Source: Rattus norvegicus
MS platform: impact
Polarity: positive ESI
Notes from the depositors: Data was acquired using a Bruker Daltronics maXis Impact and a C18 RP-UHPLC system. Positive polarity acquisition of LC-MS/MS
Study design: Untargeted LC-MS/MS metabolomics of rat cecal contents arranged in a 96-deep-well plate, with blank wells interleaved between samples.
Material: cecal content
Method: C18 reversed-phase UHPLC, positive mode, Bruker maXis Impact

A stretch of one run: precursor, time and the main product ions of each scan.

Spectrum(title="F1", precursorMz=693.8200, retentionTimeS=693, x=np.array([117.0873, 175.1292, 186.1194, 395.2401, 409.2576, 419.2540, 424.2574, 438.2779, 447.2853, 453.2827, 511.3175, 621.3981, 651.4113, 679.4382]), y=np.array([100, 51, 55, 52, 62, 61, 63, 56, 67, 76, 49, 81, 54, 62]))

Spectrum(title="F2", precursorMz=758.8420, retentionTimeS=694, x=np.array([87.0426, 99.0777, 117.0868, 157.1200, 226.9471, 374.2217, 405.2357, 461.2786, 482.3055, 519.3267, 711.7947, 755.4905, 755.8366, 756.4857]), y=np.array([61, 51, 100, 56, 54, 55, 64, 85, 48, 48, 97, 48, 90, 48]))

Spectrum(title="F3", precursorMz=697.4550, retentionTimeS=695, x=np.array([226.9468, 419.2496, 424.2639, 438.2751, 447.2821, 453.2815, 467.2946, 477.2901, 511.3199, 563.3560, 621.4026, 651.4133, 679.4391, 697.4570]), y=np.array([5, 4, 6, 6, 5, 7, 5, 6, 5, 4, 4, 4, 5, 100]))

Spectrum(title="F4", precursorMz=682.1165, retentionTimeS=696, x=np.array([117.0868, 389.2454, 431.2694, 433.2621, 447.2738, 460.2900, 489.3123, 496.3185, 505.3204, 563.3556, 607.3864, 665.4298, 679.4379, 682.1124]), y=np.array([5, 5, 6, 5, 4, 6, 4, 4, 4, 3, 5, 4, 7, 100]))

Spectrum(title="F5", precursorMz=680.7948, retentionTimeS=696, x=np.array([117.0877, 409.2572, 429.2740, 431.2731, 433.2688, 447.2814, 489.3082, 491.3105, 549.3397, 607.3834, 677.4360, 677.7774, 678.6801, 678.9265]), y=np.array([64, 58, 60, 66, 81, 68, 61, 60, 64, 63, 94, 59, 100, 66]))

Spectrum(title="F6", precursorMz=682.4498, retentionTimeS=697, x=np.array([117.0878, 175.1272, 375.2243, 389.2368, 409.2616, 431.2685, 433.2672, 447.2861, 489.3125, 518.3359, 607.3914, 665.4241, 679.4481, 682.4485]), y=np.array([3, 4, 3, 3, 4, 4, 3, 3, 3, 3, 3, 4, 5, 100]))

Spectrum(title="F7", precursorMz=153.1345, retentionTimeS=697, x=np.array([96.0784, 98.0816, 125.1051, 153.1347]), y=np.array([12, 4, 7, 100]))

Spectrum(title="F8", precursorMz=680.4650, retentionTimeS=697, x=np.array([117.0891, 186.1213, 389.2428, 409.2597, 431.2699, 433.2646, 438.2777, 447.2819, 489.3047, 491.3100, 505.3202, 549.3456, 563.3599, 665.4325]), y=np.array([75, 64, 61, 62, 71, 84, 82, 100, 57, 58, 56, 57, 82, 78]))

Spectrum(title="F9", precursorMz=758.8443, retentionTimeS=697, x=np.array([87.0416, 99.0777, 117.0880, 157.1189, 175.1284, 409.2570, 461.2803, 467.3012, 519.3240, 548.3362, 577.3624, 621.4037, 755.4889, 755.8143]), y=np.array([54, 65, 100, 45, 85, 50, 47, 46, 47, 49, 48, 51, 68, 45]))

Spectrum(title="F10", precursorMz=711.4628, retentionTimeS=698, x=np.array([117.0860, 359.2139, 389.2425, 438.2737, 446.2797, 447.2863, 463.2719, 467.3024, 475.2939, 505.3213, 563.3518, 621.3998, 679.4429, 711.4646]), y=np.array([9, 5, 5, 10, 6, 7, 5, 6, 6, 7, 6, 7, 7, 100]))

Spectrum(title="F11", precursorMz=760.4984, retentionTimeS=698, x=np.array([117.0876, 157.1185, 186.1196, 233.1677, 374.2211, 389.2422, 468.2869, 505.3193, 519.3197, 577.3656, 679.4440, 711.4669, 723.4649, 760.4957]), y=np.array([5, 3, 3, 3, 4, 4, 3, 4, 4, 3, 4, 3, 3, 100]))

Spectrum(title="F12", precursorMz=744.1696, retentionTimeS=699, x=np.array([117.0888, 133.0820, 175.1285, 388.2338, 447.2763, 468.2876, 475.2988, 505.3269, 621.4051, 697.1219, 737.4778, 740.8156, 741.1545, 741.8226]), y=np.array([73, 59, 53, 47, 52, 81, 53, 66, 51, 70, 62, 69, 100, 55]))

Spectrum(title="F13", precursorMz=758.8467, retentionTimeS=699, x=np.array([99.0769, 115.0737, 117.0877, 151.0809, 157.1198, 175.1277, 233.1691, 389.2398, 432.2654, 438.2758, 519.3195, 737.4783, 755.4993, 756.4786]), y=np.array([45, 45, 100, 50, 52, 81, 43, 55, 56, 48, 44, 67, 63, 73]))

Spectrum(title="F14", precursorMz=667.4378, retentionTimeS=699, x=np.array([117.0889, 158.9600, 175.1276, 226.9450, 389.2417, 409.2527, 438.2802, 447.2814, 467.2971, 496.3201, 505.3212, 563.3611, 621.4082, 667.4396]), y=np.array([8, 6, 4, 7, 6, 4, 6, 8, 5, 4, 8, 6, 7, 100]))

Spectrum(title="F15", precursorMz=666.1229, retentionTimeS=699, x=np.array([158.9602, 175.1298, 226.9465, 389.2413, 409.2570, 447.2805, 467.3009, 505.3171, 563.3646, 621.3956, 662.7714, 663.1052, 663.4368, 663.7690]), y=np.array([33, 27, 48, 31, 27, 31, 38, 40, 32, 34, 52, 100, 53, 27]))

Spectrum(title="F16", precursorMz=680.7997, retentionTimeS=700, x=np.array([117.0884, 175.1279, 375.2256, 389.2411, 402.2502, 431.2679, 433.2676, 438.2766, 447.2832, 467.2993, 489.3100, 491.3031, 505.3187, 549.3464]), y=np.array([97, 56, 56, 72, 75, 79, 85, 64, 100, 65, 66, 56, 60, 60]))

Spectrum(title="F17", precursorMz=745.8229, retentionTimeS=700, x=np.array([87.0426, 99.0785, 117.0878, 175.1277, 410.2479, 447.2800, 467.2955, 497.3102, 505.3199, 526.3245, 679.4470, 737.4827, 739.4614, 745.8229]), y=np.array([4, 4, 4, 4, 4, 4, 3, 6, 3, 3, 4, 4, 3, 100]))

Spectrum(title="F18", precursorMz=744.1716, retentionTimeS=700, x=np.array([115.0728, 117.0875, 157.1209, 175.1280, 438.2771, 447.2797, 467.7984, 468.2897, 505.3226, 563.3588, 679.4448, 737.4782, 740.8189, 741.1496]), y=np.array([90, 76, 86, 97, 75, 74, 70, 90, 66, 70, 75, 100, 70, 90]))

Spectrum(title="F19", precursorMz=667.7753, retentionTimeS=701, x=np.array([117.0889, 226.9458, 313.1917, 380.2388, 389.2415, 409.2563, 438.2788, 447.2829, 467.2964, 505.3230, 525.3402, 563.3647, 621.4066, 667.7738]), y=np.array([6, 6, 4, 4, 6, 8, 9, 6, 5, 7, 4, 4, 7, 100]))

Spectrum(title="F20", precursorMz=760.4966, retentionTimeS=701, x=np.array([117.0879, 157.1191, 374.2183, 389.2398, 432.2635, 438.2744, 467.3012, 490.2975, 505.3290, 519.3221, 563.3646, 577.3625, 737.4854, 760.4962]), y=np.array([4, 4, 4, 5, 4, 6, 5, 5, 5, 5, 5, 4, 5, 100]))

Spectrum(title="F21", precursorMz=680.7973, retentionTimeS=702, x=np.array([117.0877, 373.2303, 375.2236, 380.2395, 389.2434, 431.2720, 433.2700, 447.2811, 460.2896, 491.3058, 505.3232, 549.3450, 607.3875, 665.4280]), y=np.array([72, 78, 64, 66, 80, 91, 77, 93, 79, 100, 81, 85, 83, 71]))

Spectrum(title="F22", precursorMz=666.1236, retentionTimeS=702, x=np.array([117.0881, 175.1303, 186.1206, 226.9467, 233.1690, 389.2433, 409.2571, 438.2777, 447.2826, 467.3016, 505.3218, 563.3655, 621.4020, 663.1020]), y=np.array([55, 58, 42, 57, 42, 80, 63, 63, 100, 43, 87, 94, 64, 49]))

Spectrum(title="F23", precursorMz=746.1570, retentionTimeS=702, x=np.array([117.0879, 133.0831, 175.1282, 409.2603, 410.2449, 439.7655, 447.2853, 467.3013, 468.2859, 505.3205, 526.3273, 621.4009, 737.4845, 746.1586]), y=np.array([5, 4, 5, 5, 5, 5, 6, 7, 6, 5, 4, 8, 7, 100]))

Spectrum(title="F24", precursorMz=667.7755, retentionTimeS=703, x=np.array([117.0882, 158.9610, 226.9464, 380.2383, 389.2434, 409.2578, 438.2774, 447.2808, 467.2989, 496.3192, 505.3206, 563.3626, 621.4020, 667.7755]), y=np.array([4, 3, 4, 4, 6, 5, 7, 7, 5, 5, 7, 6, 5, 100]))

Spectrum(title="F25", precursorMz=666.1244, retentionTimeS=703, x=np.array([117.0893, 175.1284, 226.9453, 313.1940, 380.2415, 389.2417, 409.2576, 438.2811, 447.2810, 467.2992, 496.3211, 505.3205, 563.3618, 621.4045]), y=np.array([66, 52, 76, 44, 61, 80, 83, 52, 100, 88, 64, 99, 76, 84]))

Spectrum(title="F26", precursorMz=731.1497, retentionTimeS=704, x=np.array([117.0895, 157.1190, 186.1200, 226.9460, 388.2358, 417.2565, 438.2780, 446.2754, 447.2797, 504.3174, 563.3618, 621.4058, 679.4553, 731.1480]), y=np.array([5, 3, 4, 4, 5, 3, 3, 4, 3, 4, 3, 4, 3, 100]))

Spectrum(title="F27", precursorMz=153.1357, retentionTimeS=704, x=np.array([96.0777, 111.0880, 125.1045, 153.1343]), y=np.array([14, 5, 11, 100]))

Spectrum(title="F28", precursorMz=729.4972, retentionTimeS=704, x=np.array([117.0868, 158.9616, 175.1312, 186.1205, 233.1673, 409.2564, 438.2785, 446.2712, 463.2743, 467.3003, 504.3148, 563.3646, 621.4005, 726.1420]), y=np.array([100, 60, 87, 62, 68, 62, 89, 61, 60, 64, 73, 62, 65, 66]))

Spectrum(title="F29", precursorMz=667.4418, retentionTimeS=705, x=np.array([117.0876, 226.9455, 380.2382, 389.2443, 409.2586, 438.2784, 447.2818, 467.3012, 496.3234, 505.3253, 525.3375, 563.3628, 621.4058, 667.4404]), y=np.array([5, 4, 4, 6, 6, 8, 9, 6, 4, 7, 4, 8, 6, 100]))

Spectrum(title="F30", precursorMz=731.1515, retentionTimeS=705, x=np.array([99.0772, 117.0882, 157.1201, 175.1308, 226.9480, 380.2370, 409.2589, 447.2825, 475.2974, 504.3159, 505.3182, 562.3543, 621.4024, 731.1487]), y=np.array([3, 5, 3, 3, 3, 3, 3, 4, 3, 3, 3, 3, 3, 100]))

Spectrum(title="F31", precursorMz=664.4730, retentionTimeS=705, x=np.array([117.0896, 157.1004, 175.1290, 226.9455, 380.2384, 389.2441, 409.2574, 438.2780, 447.2847, 467.2980, 496.3208, 505.3229, 563.3661, 621.4071]), y=np.array([66, 53, 46, 50, 77, 96, 72, 95, 98, 82, 64, 93, 82, 100]))

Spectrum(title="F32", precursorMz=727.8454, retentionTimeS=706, x=np.array([99.0782, 117.0884, 175.1287, 388.2363, 405.2383, 417.2581, 446.2774, 447.2828, 475.2934, 496.3215, 504.3190, 505.3237, 563.3633, 621.3985]), y=np.array([68, 100, 68, 82, 65, 70, 78, 78, 69, 73, 70, 86, 91, 72]))

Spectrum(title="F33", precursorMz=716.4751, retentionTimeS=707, x=np.array([117.0880, 175.1292, 226.9490, 380.2384, 395.2452, 438.2819, 447.2841, 453.2863, 477.2920, 511.3317, 651.4138, 667.7805, 679.4428, 716.4746]), y=np.array([5, 4, 5, 4, 5, 5, 6, 5, 4, 4, 5, 7, 4, 100]))

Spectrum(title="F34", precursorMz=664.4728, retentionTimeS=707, x=np.array([117.0877, 380.2418, 389.2434, 409.2582, 409.7608, 438.2809, 438.7839, 447.2841, 467.2978, 496.3199, 505.3286, 525.3406, 563.3646, 621.4084]), y=np.array([61, 50, 77, 84, 40, 76, 39, 100, 60, 58, 75, 39, 75, 69]))

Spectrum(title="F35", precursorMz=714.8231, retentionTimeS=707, x=np.array([175.1304, 366.2232, 389.2455, 395.2447, 409.2577, 424.2665, 447.2827, 453.2846, 651.4186, 667.4415, 667.7807, 709.4639, 711.8018, 712.1424]), y=np.array([63, 69, 63, 64, 74, 60, 79, 72, 60, 84, 73, 68, 100, 76]))

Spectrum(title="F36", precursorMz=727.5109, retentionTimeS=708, x=np.array([117.0888, 175.1298, 405.2403, 409.2620, 417.2516, 438.2765, 446.2755, 475.2926, 496.3211, 504.3221, 505.3297, 563.3640, 621.4034, 685.4237]), y=np.array([100, 97, 59, 87, 64, 68, 81, 88, 55, 60, 67, 55, 88, 93]))

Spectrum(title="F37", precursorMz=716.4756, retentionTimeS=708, x=np.array([117.0885, 175.1286, 186.1219, 389.2429, 419.2565, 424.2692, 438.2822, 447.2814, 453.2833, 467.3001, 511.3235, 563.3660, 679.4359, 716.4752]), y=np.array([4, 4, 3, 3, 5, 4, 5, 4, 3, 3, 3, 4, 4, 100]))

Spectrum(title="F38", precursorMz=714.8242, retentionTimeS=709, x=np.array([117.0886, 175.1310, 389.2449, 424.2684, 447.2845, 453.2882, 482.3075, 505.3237, 563.3652, 667.4402, 667.7722, 679.4466, 709.4644, 711.4660]), y=np.array([100, 67, 61, 77, 57, 60, 58, 66, 62, 82, 77, 80, 73, 62]))

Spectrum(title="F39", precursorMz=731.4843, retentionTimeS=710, x=np.array([117.0886, 175.1304, 226.9490, 417.2574, 438.2863, 446.2755, 446.7824, 447.2850, 467.3027, 504.3192, 505.3259, 679.4466, 695.4368, 731.4855]), y=np.array([5, 5, 6, 6, 5, 6, 5, 5, 6, 8, 6, 5, 5, 100]))

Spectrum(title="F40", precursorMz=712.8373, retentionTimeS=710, x=np.array([117.0889, 175.1297, 380.2418, 389.2428, 419.2522, 424.2683, 438.2815, 447.2896, 477.2969, 496.3191, 621.4182, 651.4153, 667.4456, 709.4559]), y=np.array([100, 58, 46, 69, 69, 47, 45, 53, 55, 49, 47, 60, 44, 51]))

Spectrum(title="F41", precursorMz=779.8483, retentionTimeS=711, x=np.array([115.0724, 117.0888, 175.1293, 206.1351, 226.9462, 243.9363, 446.2706, 730.8143, 731.1463, 731.4895, 753.4782, 760.5120, 767.4980, 779.8470]), y=np.array([4, 6, 8, 3, 4, 5, 3, 5, 7, 5, 4, 7, 3, 100]))

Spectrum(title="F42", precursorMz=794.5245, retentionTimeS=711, x=np.array([115.0729, 117.0909, 133.0805, 157.1200, 226.9457, 439.2710, 497.3120, 504.3170, 548.8489, 563.3624, 570.3544, 745.8247, 746.1641, 794.5228]), y=np.array([6, 6, 4, 5, 7, 4, 3, 3, 3, 4, 3, 7, 4, 100]))

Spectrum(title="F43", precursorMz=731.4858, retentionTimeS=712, x=np.array([117.0889, 175.1337, 226.9475, 389.2440, 409.2595, 417.2547, 446.2788, 447.2841, 475.2956, 505.3216, 621.4072, 679.4392, 729.7162, 731.4838]), y=np.array([8, 5, 7, 5, 5, 4, 5, 8, 7, 5, 7, 5, 5, 100]))

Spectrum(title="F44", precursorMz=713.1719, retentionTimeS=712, x=np.array([117.0899, 361.2117, 389.2431, 395.2442, 438.2825, 447.2885, 453.2849, 540.3469, 621.4036, 651.4189, 667.4453, 667.7738, 679.4469, 709.4595]), y=np.array([83, 55, 49, 67, 93, 58, 100, 52, 57, 61, 51, 54, 69, 61]))

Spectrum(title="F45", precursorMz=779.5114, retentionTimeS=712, x=np.array([117.0887, 157.1193, 226.9459, 424.2636, 482.3071, 490.3049, 511.3282, 577.3665, 709.4590, 730.8295, 731.1558, 731.4838, 767.4951, 779.5117]), y=np.array([9, 6, 6, 7, 7, 4, 5, 7, 5, 7, 5, 8, 4, 100]))

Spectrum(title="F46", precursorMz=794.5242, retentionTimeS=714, x=np.array([115.0760, 117.0893, 157.1229, 175.1292, 226.9482, 425.2553, 454.2764, 467.3021, 570.3574, 577.3694, 653.3989, 716.4764, 745.8288, 794.5246]), y=np.array([5, 9, 4, 5, 10, 5, 5, 5, 5, 5, 4, 6, 4, 100]))

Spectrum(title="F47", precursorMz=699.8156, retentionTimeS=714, x=np.array([115.0729, 117.0879, 158.9616, 175.1304, 226.9480, 389.2417, 438.7859, 447.2845, 607.3876, 665.4335, 696.7909, 697.1367, 697.4672, 697.7913]), y=np.array([32, 46, 73, 51, 100, 30, 30, 39, 36, 35, 59, 88, 31, 36]))

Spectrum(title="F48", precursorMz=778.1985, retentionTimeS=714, x=np.array([99.0773, 117.0890, 157.1167, 175.1261, 186.1221, 357.2141, 490.2979, 577.3718, 577.8768, 679.4558, 730.8232, 774.8378, 775.1836, 775.5090]), y=np.array([38, 88, 48, 59, 38, 40, 52, 54, 54, 39, 48, 64, 62, 100]))

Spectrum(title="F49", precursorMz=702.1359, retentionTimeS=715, x=np.array([158.9605, 226.9487, 373.2318, 380.2401, 409.2595, 431.2740, 433.2735, 438.2801, 518.3332, 563.3672, 621.4061, 665.4348, 679.4504, 702.1362]), y=np.array([6, 14, 7, 5, 10, 5, 7, 6, 7, 7, 6, 5, 8, 100]))

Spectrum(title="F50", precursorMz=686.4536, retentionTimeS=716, x=np.array([226.9506, 380.2401, 447.2851, 467.3005, 563.3758, 667.4448, 667.7805, 668.1110, 679.4406, 682.4595, 682.7933, 683.1187, 683.4550, 686.4489]), y=np.array([8, 11, 12, 10, 10, 24, 20, 18, 9, 8, 34, 14, 11, 100]))

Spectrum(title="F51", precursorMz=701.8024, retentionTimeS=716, x=np.array([117.0899, 158.9621, 226.9494, 375.2295, 380.2432, 409.2624, 431.2744, 447.2889, 460.2979, 489.3109, 491.3113, 505.3288, 679.4557, 701.8027]), y=np.array([4, 4, 6, 3, 3, 4, 6, 4, 4, 4, 4, 4, 5, 100]))

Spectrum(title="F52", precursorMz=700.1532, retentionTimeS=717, x=np.array([117.0890, 158.9604, 226.9471, 380.2421, 389.2464, 431.2751, 438.2829, 447.2868, 460.2966, 489.3108, 491.3133, 621.4037, 665.4249, 697.1315]), y=np.array([41, 53, 100, 52, 45, 49, 69, 54, 40, 45, 52, 45, 42, 45]))

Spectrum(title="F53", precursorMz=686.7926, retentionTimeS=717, x=np.array([158.9625, 226.9476, 380.2435, 389.2517, 409.2616, 438.2795, 503.3020, 505.3323, 621.4080, 667.4443, 667.7853, 668.1149, 679.4501, 686.7932]), y=np.array([9, 14, 9, 9, 9, 8, 8, 10, 8, 15, 30, 8, 10, 100]))

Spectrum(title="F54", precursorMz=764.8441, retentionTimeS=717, x=np.array([99.0805, 115.0727, 117.0892, 158.9615, 226.9474, 431.2742, 467.3024, 468.2953, 482.3048, 562.3617, 716.1385, 716.4766, 716.8163, 764.8411]), y=np.array([7, 6, 5, 8, 19, 5, 8, 6, 4, 5, 6, 7, 5, 100]))

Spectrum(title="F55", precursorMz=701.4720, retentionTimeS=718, x=np.array([117.0899, 158.9611, 175.1299, 226.9501, 402.2531, 431.2710, 460.2969, 467.2988, 496.3246, 505.3272, 549.3542, 621.4133, 679.4467, 701.4701]), y=np.array([5, 6, 5, 8, 5, 4, 7, 4, 6, 4, 4, 5, 5, 100]))

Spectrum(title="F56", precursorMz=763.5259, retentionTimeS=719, x=np.array([115.0725, 117.0902, 157.1233, 158.9637, 175.1328, 177.1132, 226.9499, 410.2522, 447.2872, 489.3204, 723.4872, 760.1691, 760.5099, 760.8446]), y=np.array([69, 100, 44, 51, 57, 62, 97, 48, 72, 53, 42, 75, 90, 63]))

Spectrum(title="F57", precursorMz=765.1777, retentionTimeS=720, x=np.array([117.0897, 158.9618, 226.9508, 381.2366, 409.2651, 438.2739, 439.2776, 447.2861, 497.3147, 554.3598, 623.3930, 716.4763, 739.4732, 765.1778]), y=np.array([9, 4, 8, 3, 3, 3, 3, 4, 4, 3, 4, 4, 4, 100]))

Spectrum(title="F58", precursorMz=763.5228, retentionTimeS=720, x=np.array([99.0784, 117.0888, 157.1182, 158.9631, 175.1315, 226.9475, 447.2815, 468.3030, 549.3600, 563.3676, 679.4440, 716.4724, 737.5002, 760.4956]), y=np.array([43, 100, 64, 40, 44, 60, 42, 56, 40, 41, 60, 49, 50, 50]))

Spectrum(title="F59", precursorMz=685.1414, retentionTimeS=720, x=np.array([99.0792, 117.0893, 186.1225, 389.2464, 438.2785, 447.2888, 496.3220, 505.3314, 621.4066, 679.4506, 682.1221, 682.4578, 682.6898, 682.7907]), y=np.array([24, 28, 32, 41, 34, 41, 28, 50, 40, 28, 70, 100, 26, 42]))

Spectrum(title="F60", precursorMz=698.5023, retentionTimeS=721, x=np.array([117.0890, 158.9615, 226.9495, 375.2336, 402.2573, 409.2629, 431.2758, 438.2812, 447.2866, 518.3443, 621.4114, 696.4525, 696.6975, 696.9520]), y=np.array([48, 49, 100, 43, 48, 45, 50, 46, 57, 53, 43, 58, 78, 55]))

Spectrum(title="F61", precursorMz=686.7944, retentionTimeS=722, x=np.array([117.0895, 380.2401, 389.2436, 409.2653, 438.2834, 438.7869, 447.2885, 467.3006, 496.3223, 505.3268, 563.3738, 621.4094, 679.4529, 686.7945]), y=np.array([6, 6, 6, 7, 8, 4, 7, 6, 6, 8, 7, 5, 7, 100]))

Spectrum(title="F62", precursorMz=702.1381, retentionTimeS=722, x=np.array([117.0890, 158.9639, 175.1310, 226.9478, 402.2550, 409.2639, 409.7654, 431.2768, 433.2710, 438.2806, 447.2846, 460.2964, 679.4515, 702.1412]), y=np.array([6, 5, 5, 8, 5, 6, 5, 6, 5, 9, 6, 6, 5, 100]))

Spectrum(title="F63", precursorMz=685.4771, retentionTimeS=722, x=np.array([117.0893, 175.1313, 380.2405, 389.2462, 409.2669, 438.2799, 447.2853, 467.3057, 467.8059, 505.3288, 621.4102, 679.4519, 682.4511, 682.7993]), y=np.array([54, 48, 52, 62, 69, 59, 79, 66, 42, 71, 63, 76, 100, 46]))

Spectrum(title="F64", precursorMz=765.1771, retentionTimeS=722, x=np.array([117.0895, 157.1209, 175.1315, 226.9489, 389.2457, 409.2521, 439.2688, 447.2873, 468.2941, 555.3583, 563.3698, 716.1514, 737.4961, 765.1799]), y=np.array([6, 5, 4, 10, 4, 3, 4, 5, 4, 4, 4, 4, 3, 100]))

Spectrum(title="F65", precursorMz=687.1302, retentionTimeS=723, x=np.array([117.0901, 371.2390, 389.2471, 409.2633, 438.2848, 447.2881, 467.3015, 467.8039, 505.3258, 563.3707, 621.4111, 679.4512, 685.4416, 687.1306]), y=np.array([5, 4, 6, 7, 8, 8, 5, 5, 6, 5, 5, 5, 5, 100]))

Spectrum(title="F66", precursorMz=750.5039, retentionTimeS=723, x=np.array([117.0899, 226.9499, 351.2296, 409.2617, 438.2857, 446.2834, 504.3223, 533.3425, 562.3633, 591.3829, 679.4536, 701.4733, 737.4952, 750.5038]), y=np.array([5, 3, 4, 4, 4, 3, 4, 4, 3, 3, 4, 4, 4, 100]))

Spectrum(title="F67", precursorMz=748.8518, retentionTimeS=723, x=np.array([117.0911, 157.1189, 226.9474, 233.1709, 389.2421, 417.2610, 475.2987, 540.3571, 563.3636, 621.4072, 679.4603, 701.4685, 702.1474, 745.8280]), y=np.array([73, 100, 76, 86, 85, 82, 86, 78, 76, 87, 68, 76, 89, 82]))

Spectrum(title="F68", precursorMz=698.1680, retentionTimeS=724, x=np.array([117.0905, 158.9619, 175.1320, 226.9492, 373.2324, 389.2494, 431.2730, 433.2735, 438.2845, 518.3365, 525.3431, 621.4155, 679.4510, 696.4519]), y=np.array([89, 84, 60, 100, 55, 67, 51, 56, 66, 75, 48, 55, 74, 58]))

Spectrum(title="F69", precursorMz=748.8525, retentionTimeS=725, x=np.array([117.0894, 158.9620, 175.1304, 186.1219, 226.9501, 359.2297, 405.2438, 446.2846, 446.7799, 453.2892, 504.3180, 562.3627, 621.4130, 745.4981]), y=np.array([100, 61, 85, 64, 77, 53, 64, 60, 48, 62, 89, 54, 49, 74]))

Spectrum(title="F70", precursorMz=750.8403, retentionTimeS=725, x=np.array([175.1313, 186.1228, 409.2670, 438.2845, 446.2784, 447.2887, 467.3079, 504.3263, 505.3251, 525.3425, 621.4072, 701.8022, 737.4975, 750.8421]), y=np.array([6, 6, 6, 6, 6, 8, 7, 6, 5, 5, 6, 6, 6, 100]))

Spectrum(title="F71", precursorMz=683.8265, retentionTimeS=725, x=np.array([117.0910, 175.1317, 380.2436, 389.2464, 409.2639, 438.2845, 447.2864, 467.3103, 496.3239, 505.3275, 525.3480, 563.3672, 621.4105, 679.4529]), y=np.array([70, 46, 50, 69, 79, 69, 100, 78, 53, 73, 56, 61, 77, 81]))

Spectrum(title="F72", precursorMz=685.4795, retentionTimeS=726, x=np.array([117.0911, 380.2492, 389.2445, 409.2627, 438.2824, 438.7815, 447.2885, 467.3044, 496.3273, 505.3304, 525.3491, 563.3745, 621.4075, 679.4531]), y=np.array([62, 41, 79, 96, 76, 45, 97, 73, 79, 93, 45, 75, 72, 100]))

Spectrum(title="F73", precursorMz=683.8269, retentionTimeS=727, x=np.array([117.0899, 380.2431, 389.2452, 409.2650, 409.7635, 438.2832, 447.2905, 467.3041, 496.3245, 505.3290, 525.3486, 563.3709, 621.4081, 679.4518]), y=np.array([81, 66, 74, 100, 64, 97, 82, 94, 72, 64, 56, 63, 75, 81]))

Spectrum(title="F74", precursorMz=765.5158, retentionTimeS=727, x=np.array([117.0897, 158.9621, 226.9500, 409.2607, 410.2535, 439.2765, 447.2892, 467.3048, 468.3091, 497.3197, 505.3312, 526.3369, 563.3685, 765.5139]), y=np.array([8, 6, 23, 7, 7, 7, 7, 6, 7, 6, 7, 7, 6, 100]))

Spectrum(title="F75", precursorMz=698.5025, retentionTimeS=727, x=np.array([158.9625, 175.1323, 226.9488, 380.2438, 431.2766, 438.2890, 467.3084, 505.3329, 621.4168, 665.4340, 679.4461, 696.4565, 696.7054, 696.9540]), y=np.array([53, 29, 93, 31, 43, 43, 33, 29, 39, 38, 30, 34, 100, 44]))

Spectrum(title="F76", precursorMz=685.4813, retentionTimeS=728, x=np.array([117.0899, 175.1329, 380.2445, 389.2509, 409.2646, 438.2843, 447.2897, 467.3033, 496.3281, 496.8291, 505.3276, 563.3701, 621.4131, 679.4530]), y=np.array([58, 64, 53, 94, 71, 84, 100, 60, 83, 46, 75, 88, 91, 81]))

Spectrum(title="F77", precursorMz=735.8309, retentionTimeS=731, x=np.array([117.0887, 158.9624, 226.9520, 395.7480, 419.2596, 438.7852, 447.2884, 482.3116, 511.3369, 511.8404, 679.4479, 687.1313, 687.4721, 735.8333]), y=np.array([5, 7, 30, 5, 8, 4, 6, 6, 4, 5, 6, 8, 4, 100]))
